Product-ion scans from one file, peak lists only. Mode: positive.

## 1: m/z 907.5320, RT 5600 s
strong (>30%): 907.5291
medium (5-30%): 245.2357 250.9917 269.1382 283.0216 284.2497 409.2627 625.2787 625.4993 626.3895 648.4918 660.0347 665.5044 861.4460
weak (<5%): 301.0842 839.6381 862.4765

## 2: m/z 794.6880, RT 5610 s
strong (>30%): 264.2663 794.6859
medium (5-30%): 184.0726 265.2721 282.2753 614.6223
weak (<5%): 149.1292 186.0759 243.2068 252.2679 266.2824 270.2450 285.2190 423.8019 602.6219 615.6271 616.6393 632.6313

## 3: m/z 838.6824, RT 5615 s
strong (>30%): 184.0727 838.6838
medium (5-30%): 578.5189 779.6096
weak (<5%): 44.0493 56.0483 86.0967 104.1049 161.1301 168.1436 654.6092 655.6192 698.5083 778.6097 780.6177 820.7043 821.6809 825.6748

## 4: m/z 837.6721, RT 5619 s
strong (>30%): 837.6784
medium (5-30%): 86.0977 577.5194 654.6089 778.6049
weak (<5%): 176.1279 184.0700 512.8325 520.8348 577.7205 578.5222 625.5194 643.5923 654.4265 775.8258 779.6101 780.4924 824.6730

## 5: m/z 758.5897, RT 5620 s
strong (>30%): 184.0716 339.2893
medium (5-30%): 86.0609 420.3242 462.3002 575.4985 617.5885
weak (<5%): 44.0502 81.0700 97.1028 111.0812 135.1131 263.2393 335.3285 421.3253 618.5810 637.5491 740.5830

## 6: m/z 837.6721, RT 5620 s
strong (>30%): 837.6794
medium (5-30%): 184.0725 577.5175 654.6118 778.6051
weak (<5%): 86.0951 185.0676 449.3092 521.3278 578.5171 578.8734 614.6062 655.5475 655.6111 689.5493 778.5385 779.6095 823.6663

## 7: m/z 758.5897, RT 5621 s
strong (>30%): 184.0731 339.2873
medium (5-30%): 420.3208 575.5035
weak (<5%): 44.0503 86.0594 104.1071 113.0945 135.1160 249.2549 281.0461 313.2734 335.3268 338.9639 367.3125 536.5233 617.5875 681.5978

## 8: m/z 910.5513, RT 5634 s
strong (>30%): 910.5508
medium (5-30%): 283.0169 650.5200
weak (<5%): 55.0545 184.0733 203.1773 241.1917 265.0061 284.0237 286.9896 341.2975 443.2471 505.3833 602.4962 628.5414 649.5132 651.5359 852.6827

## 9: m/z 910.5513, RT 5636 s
strong (>30%): 910.5477
medium (5-30%): 283.0176 650.5194
weak (<5%): 111.1170 184.0709 265.0044 284.0193 285.0286 324.9970 389.1713 465.3656 552.2251 627.5316 628.4604 628.5321 649.5046 651.5312 877.6873

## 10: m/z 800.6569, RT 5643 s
strong (>30%): 184.0726
medium (5-30%): 800.6514

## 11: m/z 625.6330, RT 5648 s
strong (>30%): 607.6194
medium (5-30%): 57.0706 95.0858 267.2857 284.2928 285.2949 302.3017 339.2860 341.3600 589.6074 608.6226 625.6301
weak (<5%): 67.0542 70.0668 81.0698 123.1187 303.3065 340.3538

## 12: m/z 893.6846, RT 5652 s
strong (>30%): 184.0722 893.6807
medium (5-30%): 185.0759 259.2049 615.4966
weak (<5%): 46.0647 47.0682 86.0960 124.9995 308.9664 327.1950 363.9873 367.2831 448.3474 603.5280 637.4888 825.6719 858.6165

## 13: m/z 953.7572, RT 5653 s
strong (>30%): 74.0961 165.0687 173.1311 183.1181 197.1314 307.1991 338.2784 464.3387 514.3497 575.5039 576.5054 619.4628 637.4838 662.4774 671.4841 900.7111 901.7195
medium (5-30%): 643.4449

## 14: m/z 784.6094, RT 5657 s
strong (>30%): 184.0722 337.2713
medium (5-30%): 86.0608 97.1011 448.3538 601.5157 643.5967
weak (<5%): 83.0841 86.0949 95.0852 109.1010 155.1483 186.0759 206.1210 337.2146 363.3609 369.3475 460.2826

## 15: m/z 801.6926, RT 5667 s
strong (>30%): 184.0727
medium (5-30%): 801.6828
weak (<5%): 104.1044 109.0964 573.5195 783.6564

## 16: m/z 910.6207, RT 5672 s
strong (>30%): 283.0166 910.6157
medium (5-30%): 71.0876 650.5198
weak (<5%): 78.0417 268.2663 321.0270 367.2606 542.2517 627.3881 628.5253 644.2650 672.3906 837.6758 851.4944 864.6235 867.6086 893.6029

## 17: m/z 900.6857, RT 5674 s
strong (>30%): 184.0720 900.6767
medium (5-30%): 179.1403 841.6085
weak (<5%): 95.0848 109.0999 324.9852 447.3133 491.2552 550.3192 585.4564 686.9097 758.1241 842.5912 854.1339 865.6860 868.6130 877.1130

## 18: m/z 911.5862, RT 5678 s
strong (>30%): 71.0737 86.0953 119.0827 283.0214 284.0231 341.3003 343.3155 476.3738 558.2453 602.5153 627.3876 651.5259 652.5402
medium (5-30%): 614.4802 628.3849 650.5106 788.5173 838.6792

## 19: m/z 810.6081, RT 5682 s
strong (>30%): 184.0724 810.6015
weak (<5%): 44.0496 81.0688 86.0950 146.9636 185.0735 207.0083 337.2703 338.2764 363.2878 448.3548 486.3042 504.4232 521.4476 548.7997 748.3525 780.5397

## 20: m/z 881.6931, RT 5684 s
strong (>30%): 184.0716 881.6874
medium (5-30%): 185.0749 544.3329 604.5350
weak (<5%): 87.0985 139.1123 141.1254 154.1298 186.0769 239.1795 335.2198 519.4522 603.5351 742.0298 813.6393 837.6751 875.6718

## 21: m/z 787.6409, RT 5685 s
strong (>30%): 184.0719
medium (5-30%): 185.0759
weak (<5%): 67.0547 86.0952 98.9830 104.1072 166.0612 184.0419 186.0705 206.0179 489.3528 613.3011 646.6539 755.6290

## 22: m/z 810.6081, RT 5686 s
strong (>30%): 184.0727 810.5978
medium (5-30%): 363.2894
weak (<5%): 44.0501 57.0703 104.1096 124.9985 146.9798 175.1431 231.1371 279.2311 363.8459 364.2770 448.3540 524.3724 669.6186 751.5713 792.6263

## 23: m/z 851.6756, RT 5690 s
strong (>30%): 184.0720 851.6686
medium (5-30%): 146.9808 792.5985 792.6285
weak (<5%): 58.0667 72.0873 86.0957 123.1164 124.9994 185.0760 251.1240 257.1843 288.2347 560.4250 601.5160 645.6179 668.6188

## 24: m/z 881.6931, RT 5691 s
strong (>30%): 184.0720 881.6849
medium (5-30%): 604.5339
weak (<5%): 60.0807 67.0530 79.0552 109.1009 146.9764 185.0745 186.0756 221.1501 286.9875 335.2169 520.4425 565.4346 605.5332 655.3222 847.6759

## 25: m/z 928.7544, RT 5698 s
strong (>30%): 184.0732 577.5148 599.4933 611.4604 631.4905 651.5365 893.7147
medium (5-30%): 105.0686 155.1047 227.1728 277.2184 278.9879 533.4139 551.5074 576.4949 601.5125 875.7109 911.7193

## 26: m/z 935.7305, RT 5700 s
strong (>30%): 935.7236
medium (5-30%): 46.0660
weak (<5%): 61.0859 97.0991 113.0578 159.1141 230.1421 284.0191 285.0134 286.9853 343.2385 492.3766 503.3495 523.4734 576.5034 596.4802 650.2456 675.5248

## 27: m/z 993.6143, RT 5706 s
strong (>30%): 325.0003 993.6139
medium (5-30%): 661.3770
weak (<5%): 93.0677 104.1075 278.9944 281.0068 325.9990 379.2947 805.5436 839.6294 863.6148 919.6118 924.6802 925.6785 926.3897 948.4767 976.6903

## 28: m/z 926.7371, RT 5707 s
strong (>30%): 86.0973 337.2704 517.3959 531.4026 571.4335 597.4902 599.5048 611.4626 867.6195 873.6946 891.7070
medium (5-30%): 81.0672 184.0720 229.1559 239.1734 263.2306 325.0040 852.6879

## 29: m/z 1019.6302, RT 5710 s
strong (>30%): 324.9993 1019.6277
medium (5-30%): 326.0024 687.3873
weak (<5%): 278.9906 281.0088 554.0202 584.2921 688.3862 688.4882 958.3440

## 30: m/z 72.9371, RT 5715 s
strong (>30%): 55.9347 72.9372
medium (5-30%): 42.0345 44.0127 44.0510 57.0574
weak (<5%): 42.0478 44.0724 55.9623

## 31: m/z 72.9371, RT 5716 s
strong (>30%): 43.0177 44.0503 55.9352
medium (5-30%): 42.0346 45.0455 56.0497 58.3817 72.9370
weak (<5%): 43.0523 44.0835 70.2376

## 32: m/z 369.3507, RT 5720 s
strong (>30%): 95.0854 107.0873 135.1167 147.1165 161.1313 369.3484
medium (5-30%): 57.0710 67.0541 81.0699 83.0859 97.1001 109.1010 123.1155 149.1299 175.1473 189.1630 257.2245 259.2399

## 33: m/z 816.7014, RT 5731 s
strong (>30%): 184.0724
medium (5-30%): 185.0755 816.6992
weak (<5%): 124.9982

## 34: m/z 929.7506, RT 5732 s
strong (>30%): 184.0722 614.4832 894.7264
medium (5-30%): 95.0862 185.0766 263.2309 492.3744 531.4015 532.4062 576.5049 599.4974 600.5088 601.5136 613.4774 615.4944 771.6093 794.6325 876.7067

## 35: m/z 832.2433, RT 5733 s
strong (>30%): 184.0723 281.0483 355.0685 832.2385
medium (5-30%): 73.0471 147.0645 185.0769 186.0776 221.0833 295.1034 341.0156 356.0691 415.0391 429.0880 503.1039 577.1241 797.6530
weak (<5%): 222.0851

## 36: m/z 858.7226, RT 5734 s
strong (>30%): 823.6804
medium (5-30%): 179.1792 184.0721 215.1812 241.1945 259.2014 283.0188 315.2280 523.4607 543.4344 545.4503 547.4691 569.4510 595.4664 597.4874 599.5038 805.6632 824.6834

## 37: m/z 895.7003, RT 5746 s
strong (>30%): 184.0726 895.6962
medium (5-30%): 185.0753
weak (<5%): 61.0778 86.0968 124.9995 313.2501 549.4805 591.5040 604.5228 613.4743 635.4930

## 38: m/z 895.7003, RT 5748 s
strong (>30%): 184.0722 895.6957
medium (5-30%): 185.0758
weak (<5%): 60.0820 86.0979 104.1056 124.9990 257.1837 277.2194 283.0157 572.4369 594.4244 603.5295 613.4789 877.7267

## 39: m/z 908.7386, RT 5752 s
strong (>30%): 283.0170 649.5132 873.6935
medium (5-30%): 161.1339 184.0724 259.2050 571.4673 593.4510 595.4675 599.4991 627.5314
weak (<5%): 85.1008 93.0701 185.0768 186.0773 315.2299 333.2034 597.4866

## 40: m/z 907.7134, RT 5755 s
strong (>30%): 907.7001
medium (5-30%): 184.0727
weak (<5%): 46.0661 99.0424 185.0733 186.0769 259.2040 283.0150 286.9878 333.2028 593.4513 597.4818 601.5081 625.5134 628.5312 647.4963 651.4576 873.6948

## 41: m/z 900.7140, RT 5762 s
strong (>30%): 573.4871 603.4584 629.4760 841.6033
medium (5-30%): 60.0818 86.0964 97.1034 99.0795 293.2076 325.0031 367.2414 476.3430 549.4806 604.4644 630.4758 631.4874 717.6121 865.6886

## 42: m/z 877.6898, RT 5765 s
strong (>30%): 184.0725 877.6849
medium (5-30%): 549.4863 587.4674 818.6085
weak (<5%): 60.0824 86.0961 149.0914 231.2064 249.2177 277.2126 313.2705 533.4175 589.4884 595.4704 615.4833 809.5891 819.6152

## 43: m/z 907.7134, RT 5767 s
strong (>30%): 184.0722 277.2141 491.3708 492.3759 589.4790 590.4819 615.4917 616.4967 747.6104 748.6144 872.7307
medium (5-30%): 186.0753 286.9885 333.2011 575.5004 577.5182 578.5219 873.6974

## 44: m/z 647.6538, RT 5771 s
strong (>30%): 264.2662 278.2824 279.2858 647.6496
medium (5-30%): 60.0448 83.0843 265.2705 266.2821 267.2876 296.2971 297.3002 617.6409 629.6404
weak (<5%): 252.2628 280.2632 280.2957 369.3930 483.7847

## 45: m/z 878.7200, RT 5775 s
strong (>30%): 184.0724 549.4846
medium (5-30%): 505.3862 533.4210 550.4884 561.4427 587.4658 589.4760 615.4930 843.7011
weak (<5%): 86.0976 198.7914 259.2031 277.2121 313.2757 465.3562 479.3715 825.6978

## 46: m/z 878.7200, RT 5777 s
strong (>30%): 184.0718
medium (5-30%): 277.2151 505.3883 533.4194 549.4850 587.4628 589.4803 615.4977 825.6920 843.7037
weak (<5%): 86.0966 97.1009 193.1193 259.2043 465.3555 467.3692 479.3711 743.6100

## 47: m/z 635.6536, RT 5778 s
strong (>30%): 266.2826 267.2861 617.6404 635.6509
medium (5-30%): 284.2935 285.2967 368.3857 369.3889 618.6450
weak (<5%): 57.0696 69.0691 86.1034 96.0884 97.1008 109.1005 111.1199 268.2899 269.2999

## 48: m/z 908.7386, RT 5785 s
strong (>30%): 283.0173 573.4854 649.5129 873.6964
medium (5-30%): 265.1926 283.2039 285.2230 547.4739 571.4691 593.4526 595.4689 616.4951 617.5059 619.4706 627.5333 748.6106 749.6155 874.6975

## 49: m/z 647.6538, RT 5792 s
strong (>30%): 264.2672 265.2710 647.6500
medium (5-30%): 252.2681 253.2711 282.2781 283.2802 617.6429 629.6355
weak (<5%): 60.0449 96.0813 97.0996 109.1024 123.1182 133.1002 279.2848 383.4021 630.6474

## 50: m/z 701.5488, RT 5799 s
strong (>30%): 701.5466
medium (5-30%): 184.0733 333.2023 369.3527
weak (<5%): 67.0548 71.0861 149.1295 165.1601 215.1790 229.1944 247.2409 293.2694 334.1974 369.3148 386.2767 536.4379 683.5262 691.9694

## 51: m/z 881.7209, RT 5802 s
strong (>30%): 184.0723 881.7143
medium (5-30%): 185.0757 604.5367
weak (<5%): 46.0663 57.0714 60.0800 61.0828 71.0743 86.0975 104.1058 124.9983 166.0905 286.9850 311.2542

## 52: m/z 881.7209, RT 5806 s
strong (>30%): 184.0724 881.7141
medium (5-30%): 185.0776 604.5328
weak (<5%): 86.0600 86.0978 125.0010 160.8217 274.2535 286.9858 333.1936 603.5194 624.5014 767.5503

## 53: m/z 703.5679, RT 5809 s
strong (>30%): 184.0719 703.5630
medium (5-30%): 335.2172
weak (<5%): 71.0859 91.0552 93.0691 123.1153 185.0759 191.1787 226.9456 257.2259 287.2705 334.2086 336.2178 370.3427 371.3622 565.6091 577.5098

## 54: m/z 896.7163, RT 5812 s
strong (>30%): 184.0726 896.7068
weak (<5%): 45.0336 56.0584 60.0821 123.0804 124.9981 141.0923 197.1280 261.2156 265.2052 309.2226 480.4006 535.4736 559.4750 561.4897 582.4573 861.6961

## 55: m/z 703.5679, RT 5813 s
strong (>30%): 184.0726 703.5633
medium (5-30%): 335.2164
weak (<5%): 64.9775 74.0973 107.0856 109.1028 124.9987 136.1176 140.0785 161.1310 213.2170 241.1901 369.3392 370.3513 485.4344 542.3069 600.0221

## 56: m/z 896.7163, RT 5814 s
strong (>30%): 184.0721 896.7075
medium (5-30%): 861.6947
weak (<5%): 55.0176 69.0720 86.0959 177.1661 185.0745 201.1555 325.2708 527.3235 561.4829 575.3774 580.4447 607.4756 692.8349 769.4471 879.7335

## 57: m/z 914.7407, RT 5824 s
strong (>30%): 46.0656
medium (5-30%): 654.5553 851.7070 879.7255
weak (<5%): 81.0664 99.0789 109.1020 184.0731 284.0224 285.0227 368.2228 395.3005 587.4948 597.4391 613.4818 627.5317 629.5319 635.4635

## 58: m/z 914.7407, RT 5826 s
strong (>30%): 46.0659
medium (5-30%): 293.2097 595.4710 597.4818 654.5513 879.7276
weak (<5%): 60.0817 91.0493 283.0103 368.2215 598.4854 600.5009 617.4826 629.4810 653.5477 654.4954 661.4766 685.4656

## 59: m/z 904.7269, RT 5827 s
strong (>30%): 184.0724 627.5319
medium (5-30%): 575.5032 628.5376 869.7201
weak (<5%): 46.0656 86.0965 104.1073 139.1106 185.0774 341.3060 507.4037 531.4047 577.5173 587.4617 589.4795 613.4814 851.7046

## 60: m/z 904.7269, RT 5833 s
strong (>30%): 184.0726 627.5331
medium (5-30%): 341.3022 493.3835 575.4987 577.5199 587.4597 628.5355
weak (<5%): 46.0647 86.0964 275.1990 339.2891 507.4049 531.4007 549.4792 613.4815 631.4952 869.7175

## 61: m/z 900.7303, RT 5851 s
strong (>30%): 293.2091 573.4843 574.4932 605.4784 627.4602 770.6075 865.6946
medium (5-30%): 261.2170 275.1957 313.2696 575.5044 587.4700 603.4702 609.4494 629.4742 851.7024 866.6816 883.7089

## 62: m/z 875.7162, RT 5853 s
strong (>30%): 840.7119 875.7092
medium (5-30%): 129.0685 137.1306 183.1144 184.0741 275.2014 347.2657 547.4570 562.4926 572.4687 574.4837 578.4445 597.4833 604.4683 629.4659 630.4830 841.6926

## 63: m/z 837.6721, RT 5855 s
strong (>30%): 184.0729 261.2208 262.2212 523.4683 524.4758 545.4545 546.4545 573.4831 574.4852 756.6180 784.6856 802.6972
medium (5-30%): 95.0830 243.2082 313.2722 555.4038 577.5198 788.6426

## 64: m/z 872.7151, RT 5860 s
strong (>30%): 184.0726 872.7072
weak (<5%): 74.0981 86.0969 104.1061 184.1860 248.0627 285.2129 341.2899 425.4016 560.2939 561.4878 563.4948 585.4423 595.4720 608.4783 804.5540 837.6886

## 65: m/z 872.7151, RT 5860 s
strong (>30%): 184.0728 872.7072
medium (5-30%): 837.6943
weak (<5%): 95.0797 104.1068 125.0017 135.0787 177.1256 185.0770 201.1650 205.1458 206.0134 231.9743 263.1978 425.2286 555.4338 563.5128 616.4773

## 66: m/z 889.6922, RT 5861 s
strong (>30%): 629.5455 889.6865
medium (5-30%): 627.5333 630.5526
weak (<5%): 46.0662 179.1729 265.2500 271.2286 341.2037 341.3029 342.3085 345.2776 499.3789 577.5152 628.5334 629.4865 630.4765 854.7162

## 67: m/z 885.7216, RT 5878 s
strong (>30%): 283.0173 851.7098 885.7131
medium (5-30%): 241.1923 259.2045 523.4728 524.4724 569.4534 571.4651 575.4982 595.4720 597.4880 603.5297 605.4750 629.4744 850.6965
weak (<5%): 293.2126 630.4724

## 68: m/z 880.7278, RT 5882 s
strong (>30%): 184.0719 880.7148
medium (5-30%): 507.4029 551.5045 589.4821 603.5341
weak (<5%): 267.2084 277.2109 360.2152 521.4484 547.4722 581.4661 590.4792 598.4858 604.5368 625.5223 827.7164 845.7154

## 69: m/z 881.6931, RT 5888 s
strong (>30%): 881.6858
medium (5-30%): 184.0717
weak (<5%): 82.0719 86.0945 111.1170 185.0792 275.1950 277.2153 286.9864 333.1938 552.5072 571.4584 573.4818 589.4816 590.4858 609.4415 611.4645 865.6898

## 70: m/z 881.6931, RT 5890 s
strong (>30%): 881.6856
medium (5-30%): 184.0726
weak (<5%): 81.0716 124.9989 179.1422 339.2870 467.3686 488.4474 551.4936 552.5020 561.4500 573.4784 589.4820 590.4836 604.5367 608.4559 836.4628 865.6808

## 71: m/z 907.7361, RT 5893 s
strong (>30%): 184.0721 277.2140 534.4197 577.5170 578.5204 589.4823 590.4841 615.4963 616.5007 630.5560 872.7401
medium (5-30%): 429.0877 430.0886 493.3855 507.4033 508.4069 533.4201 854.7324

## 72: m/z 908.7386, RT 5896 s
strong (>30%): 221.0817 277.2143 283.0174 355.0681 429.0864 431.0883 597.4868 611.4628 613.4816 617.5070 649.5131 873.7461 891.7021
medium (5-30%): 281.0490 282.0527 430.0886 578.5192 579.5248

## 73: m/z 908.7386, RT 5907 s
strong (>30%): 277.2146 283.0169 579.5246 597.4846 611.4644 613.4795 649.5166 891.7057
medium (5-30%): 179.1413 184.0717 278.2196 494.3896 590.4851 598.4890 614.4810 616.5013 617.5011 873.7399

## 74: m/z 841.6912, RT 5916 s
strong (>30%): 179.1413 277.2142 547.4706 561.4495 613.4811 841.6813
medium (5-30%): 135.1169 161.1311 278.2155 548.4746 559.4412 562.4551 585.4458 587.4660 614.4816 615.4926
weak (<5%): 57.0711 99.0795

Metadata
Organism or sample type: Homo sapiens
Instrument: 6545 Q-TOF LC/MS
Study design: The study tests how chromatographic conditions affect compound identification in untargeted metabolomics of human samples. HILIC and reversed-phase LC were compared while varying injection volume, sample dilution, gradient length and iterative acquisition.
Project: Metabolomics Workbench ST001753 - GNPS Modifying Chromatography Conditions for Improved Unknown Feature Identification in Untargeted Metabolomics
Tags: GNPS
Repository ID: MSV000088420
